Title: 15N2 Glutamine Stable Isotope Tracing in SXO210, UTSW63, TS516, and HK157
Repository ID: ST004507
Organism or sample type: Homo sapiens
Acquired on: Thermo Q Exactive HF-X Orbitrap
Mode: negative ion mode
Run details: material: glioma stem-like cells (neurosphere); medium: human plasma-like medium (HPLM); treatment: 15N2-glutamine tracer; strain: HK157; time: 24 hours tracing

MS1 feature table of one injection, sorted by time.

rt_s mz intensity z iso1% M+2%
188 168.976 5.0e4 - - -
188 136.012 4.8e4 - - -
189 384.834 1.2e5 - - -
189 77.014 5.1e4 - - -
189 225.007 4.8e4 - - -
189 313.078 4.0e4 - - -
189 332.173 3.7e4 - - -
190 134.973 3.3e5 - - -
190 96.977 2.7e5 - - -
190 134.996 8.1e4 - - -
190 210.005 5.6e4 - - -
190 167.057 5.3e4 - - -
190 171.031 3.8e4 - - -
191 152.939 1.2e5 - - -
191 168.999 8.3e4 - - -
191 180.024 5.6e4 - - -
191 174.964 5.6e4 - - -
191 237.124 5.1e4 - - -
193 210.913 1.7e5 - - -
193 168.993 7.6e4 - - -
193 154.936 5.6e4 - - -
193 125.006 4.4e4 - - -
193 186.933 4.2e4 - - -
194 160.015 2.2e5 - - -
194 196.064 2.1e5 - - -
194 96.970 1.6e5 - - -
194 157.999 8.7e4 - - -
194 127.003 8.4e4 - - -
194 273.076 4.8e4 - - -
194 142.929 4.6e4 - - -
194 80.012 3.8e4 - - -
195 125.025 2.3e5 - - -
195 173.957 2.1e5 - - -
195 385.113 1.4e5 - - -
195 270.935 9.4e4 - - -
195 77.969 7.0e4 - - -
195 186.041 5.9e4 - - -
195 185.057 5.6e4 - - -
195 78.967 4.8e4 - - -
195 292.917 4.5e4 - - -
195 187.026 4.2e4 - - -
196 138.987 2.4e5 - - -
196 166.016 8.0e4 - - -
196 185.998 7.2e4 - - -
196 85.999 6.2e4 - - -
196 246.890 5.3e4 - - -
196 198.965 5.2e4 - - -
196 323.043 4.4e4 - - -
196 352.041 4.3e4 - - -
196 157.006 4.2e4 - - -
196 367.046 4.2e4 - - -
196 158.126 4.2e4 - - -
196 170.996 4.1e4 - - -
196 266.151 4.1e4 - - -
196 244.982 3.6e4 - - -
196 179.024 3.5e4 - - -
197 231.974 1.4e5 - - -
197 129.030 6.2e4 - - -
197 150.002 4.4e4 - - -
197 114.980 3.8e4 - - -
198 166.054 7.3e5 - - -
198 293.175 1.5e5 1 25 -
198 159.031 1.0e5 - - -
198 252.016 9.4e4 - - -
198 168.995 6.9e4 - - -
198 178.963 5.8e4 - - -
198 233.041 5.0e4 - - -
198 115.015 4.5e4 - - -
198 151.040 4.0e4 - - -
200 265.147 2.3e5 - - -
200 125.026 1.8e5 - - -
200 94.998 1.3e5 - - -
200 168.999 1.3e5 - - -
200 157.989 1.1e5 - - -
200 136.045 7.7e4 - - -
200 371.059 6.0e4 - - -
200 188.939 5.5e4 - - -
200 229.041 4.9e4 - - -
200 224.013 4.5e4 - - -
200 310.902 4.5e4 - - -
200 164.984 4.5e4 - - -
200 73.041 4.4e4 - - -
200 367.033 4.2e4 - - -
200 201.113 3.6e4 - - -
201 154.947 5.0e5 - - -
201 232.924 2.5e5 - - -
201 198.954 1.4e5 - - -
201 258.921 9.1e4 - - -
201 277.184 5.9e4 - - -
201 188.010 5.1e4 - - -
201 160.512 4.9e4 - - -
201 109.025 4.0e4 - - -
202 150.988 7.6e4 - - -
202 225.007 5.5e4 - - -
202 132.946 5.5e4 - - -
202 223.919 4.3e4 - - -
202 90.010 3.5e4 - - -
203 96.977 2.5e5 - - -
203 384.959 1.6e5 - - -
203 208.064 9.3e4 - - -
203 327.181 7.9e4 - - -
203 309.170 7.4e4 - - -
203 220.944 6.4e4 - - -
203 142.004 5.7e4 - - -
203 229.042 5.7e4 - - -
203 170.910 4.7e4 - - -
203 174.921 3.8e4 - - -
203 162.960 3.6e4 - - -
204 124.991 1.4e5 - - -
204 171.066 1.1e5 - - -
204 214.939 9.2e4 - - -
204 224.854 8.9e4 - - -
204 254.906 6.9e4 - - -
204 223.032 5.9e4 - - -
204 291.200 5.9e4 - - -
204 212.874 5.0e4 - - -
204 192.903 5.0e4 - - -
204 165.007 3.9e4 - - -
204 163.026 3.6e4 - - -
205 176.983 5.7e5 - - -
205 248.581 8.7e4 - - -
205 236.096 8.6e4 - - -
205 292.891 6.0e4 - - -
205 305.215 5.0e4 - - -
205 314.927 5.0e4 - - -
205 183.013 5.0e4 - - -
205 125.007 4.5e4 - - -
205 204.981 4.5e4 - - -
207 124.973 2.2e5 - - -
207 116.928 2.1e5 - - -
207 160.015 2.0e5 - - -
207 162.077 1.9e5 - - -
207 125.002 1.1e5 - - -
207 261.134 6.5e4 - - -
207 198.965 6.3e4 - - -
207 94.985 4.5e4 - - -
207 373.045 3.7e4 - - -
207 142.996 3.5e4 - - -
208 168.948 2.4e5 - - -
208 94.963 1.8e5 - - -
208 114.936 1.4e5 - - -
208 228.983 7.2e4 - - -
208 224.852 6.6e4 - - -
208 190.895 6.0e4 - - -
208 140.986 5.4e4 - - -
208 222.975 5.1e4 - - -
208 154.966 4.7e4 - - -
208 269.042 4.0e4 - - -
208 213.186 3.6e4 - - -
209 236.105 5.9e4 - - -
209 270.880 5.4e4 - - -
209 223.030 5.2e4 - - -
209 137.918 4.8e4 - - -
209 241.072 4.6e4 - - -
210 240.016 3.7e4 - - -
211 314.025 6.1e4 - - -
211 184.963 5.3e4 - - -
211 185.947 4.8e4 - - -
211 212.015 4.5e4 - - -
214 121.944 1.1e5 - - -
215 119.947 3.3e5 - - -
215 124.974 1.3e5 - - -
215 97.968 5.7e4 - - -
215 117.930 4.5e4 - - -
216 158.927 1.0e5 - - -
216 310.013 7.9e4 - - -
216 209.976 7.8e4 - - -
216 193.015 3.6e4 - - -
217 154.914 4.6e5 - - -
217 142.953 2.5e5 - - -
217 269.063 9.5e4 - - -
217 185.014 7.7e4 - - -
217 156.910 4.1e4 - - -
217 157.970 3.6e4 - - -
218 115.934 1.7e5 - - -
218 140.936 7.9e4 - - -
218 117.931 6.8e4 - - -
218 166.015 6.1e4 - - -
218 163.015 5.4e4 - - -
218 159.102 3.8e4 - - -
219 131.908 7.6e4 - - -
219 205.964 6.4e4 - - -
219 233.103 4.9e4 - - -
219 110.981 4.1e4 - - -
221 169.031 1.9e5 - - -
221 156.912 4.0e4 - - -
222 162.940 1.2e5 - - -
222 272.032 8.5e4 - - -
223 105.960 8.0e4 - - -
223 168.978 5.2e4 - - -
223 160.999 4.4e4 - - -
224 73.970 3.9e5 - - -
224 96.960 5.1e4 - - -
225 223.100 3.9e4 - - -
226 497.167 4.9e4 - - -
228 74.962 4.9e4 - - -
228 185.058 4.1e4 - - -
228 223.029 3.6e4 - - -
228 385.012 3.5e4 - - -
229 157.989 8.9e4 - - -
229 190.895 5.4e4 - - -
229 246.890 4.6e4 - - -
229 101.042 4.5e4 - - -
229 158.045 4.0e4 - - -
229 270.880 3.7e4 - - -
230 185.998 6.6e4 - - -
230 185.014 5.2e4 - - -
230 315.181 5.0e4 - - -
230 136.018 4.4e4 - - -
230 218.030 3.7e4 - - -
231 125.025 1.6e5 - - -
231 169.001 4.8e4 - - -
231 335.171 4.0e4 - - -
232 152.939 1.2e5 - - -
232 173.963 8.4e4 - - -
232 80.965 4.7e4 - - -
232 224.013 4.2e4 - - -
234 98.967 5.4e4 - - -
234 79.957 4.1e4 - - -
234 116.962 3.6e4 - - -
235 72.993 5.3e5 - - -
235 160.015 1.5e5 - - -
235 384.986 1.4e5 - - -
235 196.900 7.4e4 - - -
235 87.046 6.3e4 - - -
235 203.032 6.3e4 - - -
235 250.025 5.7e4 - - -
235 174.964 4.4e4 - - -
235 300.027 4.0e4 - - -
235 145.015 3.8e4 - - -
235 215.092 3.8e4 - - -
236 125.007 4.4e4 - - -
236 178.963 3.7e4 - - -
237 169.029 2.9e5 - - -
237 74.025 6.3e4 - - -
237 238.900 4.9e4 - - -
238 385.111 1.7e5 - - -
238 134.996 7.0e4 - - -
238 73.041 6.9e4 - - -
238 185.014 5.4e4 - - -
238 160.935 4.6e4 - - -
238 212.079 4.0e4 - - -
238 384.929 3.6e4 - - -
239 194.940 8.2e4 - - -
239 93.034 5.9e4 - - -
239 164.978 3.8e4 - - -
239 367.033 3.6e4 - - -
241 242.985 1.2e5 - - -
241 277.044 5.7e4 - - -
241 87.030 3.6e4 - - -
242 96.977 1.6e5 - - -
242 116.928 8.1e4 - - -
242 135.986 7.3e4 - - -
242 223.034 4.7e4 - - -
242 150.947 4.5e4 - - -
242 192.903 3.7e4 - - -
243 168.983 1.2e5 - - -
243 73.018 6.6e4 - - -
244 136.045 6.4e4 - - -
244 73.041 6.4e4 - - -
244 160.969 5.3e4 - - -
245 94.998 8.5e4 - - -
245 137.991 6.1e4 - - -
245 160.949 5.5e4 - - -
245 185.998 5.0e4 - - -
245 215.021 4.4e4 - - -
245 185.057 3.6e4 - - -
246 168.977 6.5e4 - - -
246 164.984 4.0e4 - - -
246 217.108 3.9e4 - - -
246 169.004 3.7e4 - - -
248 72.993 5.3e5 - - -
248 105.017 6.3e4 - - -
248 267.003 3.6e4 - - -
248 136.018 3.5e4 - - -
249 169.001 5.9e4 - - -
250 138.987 2.2e5 - - -
250 87.046 4.7e4 - - -
251 229.041 7.0e4 - - -
252 775.951 3.7e4 - - -
253 384.983 1.3e5 - - -
253 273.076 4.2e4 - - -
253 110.024 4.1e4 - - -
253 296.006 4.0e4 - - -
253 122.967 3.6e4 - - -
255 190.054 2.2e5 - - -
255 148.015 1.2e5 - - -
256 776.453 3.6e4 - - -
257 721.398 6.3e4 - - -
258 169.029 2.9e5 - - -
258 125.024 1.0e5 - - -
258 228.983 9.5e4 - - -
258 96.244 4.6e4 - - -
258 168.050 4.4e4 - - -
258 225.007 4.0e4 - - -
258 305.864 3.8e4 - - -
259 126.017 5.5e5 - - -
259 94.998 6.9e4 - - -
259 140.986 6.7e4 - - -
259 180.926 4.5e4 - - -
259 80.965 4.3e4 - - -
259 229.056 3.6e4 - - -
260 168.947 2.7e5 - - -
260 384.828 1.5e5 - - -
260 176.038 7.8e4 - - -
260 169.002 5.4e4 - - -
260 159.066 4.8e4 - - -
260 116.080 4.1e4 - - -
260 146.046 3.7e4 - - -
262 72.993 5.7e5 - - -
262 133.991 1.4e5 - - -
262 101.981 6.6e4 - - -
262 101.042 4.6e4 - - -
263 384.990 6.8e4 - - -
263 198.965 6.2e4 - - -
263 720.897 4.7e4 - - -
263 482.756 4.2e4 - - -
263 266.089 3.7e4 - - -
264 254.874 5.0e4 - - -
264 230.913 4.3e4 - - -
264 302.066 4.3e4 - - -
264 223.919 3.8e4 - - -
265 134.047 4.9e5 - - -
265 385.109 1.7e5 - - -
265 822.437 1.2e5 2 79 -
265 877.491 7.5e4 - - -
265 166.016 4.5e4 - - -
266 326.110 6.9e4 - - -
266 262.871 4.3e4 - - -
266 158.082 4.1e4 - - -
266 409.207 3.5e4 - - -
268 168.985 2.0e5 - - -
268 292.917 5.3e4 - - -
268 483.262 5.1e4 - - -
268 167.010 4.1e4 - - -
269 384.959 1.8e5 - - -
269 102.019 8.3e4 - - -
269 877.992 6.9e4 2 59 -
269 101.042 5.1e4 - - -
270 384.832 1.6e5 - - -
270 228.983 1.1e5 - - -
271 168.948 3.0e5 - - -
271 94.963 7.6e4 - - -
271 244.982 5.2e4 - - -
271 117.055 5.2e4 - - -
271 213.018 4.6e4 - - -
272 186.113 3.9e5 1 10 -
272 229.041 1.2e5 - - -
272 482.254 6.5e4 - - -
272 326.851 4.6e4 - - -
273 156.955 7.4e4 - - -
273 823.440 7.0e4 - - -
273 229.054 6.7e4 - - -
273 308.890 4.2e4 - - -
273 185.014 4.2e4 - - -
273 142.996 3.5e4 - - -
275 76.970 4.7e5 - - -
275 204.913 2.8e5 - - -
275 168.977 6.8e4 - - -
275 100.985 6.5e4 - - -
275 251.029 6.3e4 - - -
275 212.874 5.1e4 - - -
275 169.005 4.2e4 - - -
275 208.095 4.0e4 - - -
276 229.111 1.1e5 - - -
276 162.960 8.1e4 - - -
276 157.999 5.0e4 - - -
277 85.029 2.3e5 - - -
277 168.993 1.5e5 - - -
277 141.020 4.6e4 - - -
278 244.905 1.1e5 - - -
278 73.018 5.8e4 - - -
279 168.949 2.6e5 - - -
279 168.984 9.8e4 - - -
279 124.973 9.2e4 - - -
279 165.019 6.1e4 - - -
279 94.963 5.9e4 - - -
279 135.986 5.6e4 - - -
279 101.042 4.6e4 - - -
279 79.957 4.3e4 - - -
282 148.061 2.1e5 - - -
282 169.098 1.3e5 - - -
282 384.932 3.6e4 - - -
283 176.983 3.3e5 - - -
283 137.035 3.0e5 - - -
283 214.939 1.1e5 - - -
283 294.034 4.5e4 - - -
283 93.046 4.1e4 - - -
283 222.885 3.8e4 - - -
283 382.032 3.8e4 - - -
284 208.064 2.6e5 - - -
284 278.059 1.2e5 - - -
284 224.853 7.3e4 - - -
284 149.994 7.1e4 - - -
285 384.828 1.4e5 - - -
285 305.078 1.3e5 - - -
285 302.104 9.3e4 - - -
285 260.093 8.3e4 - - -
285 318.078 6.6e4 - - -
285 321.052 5.1e4 - - -
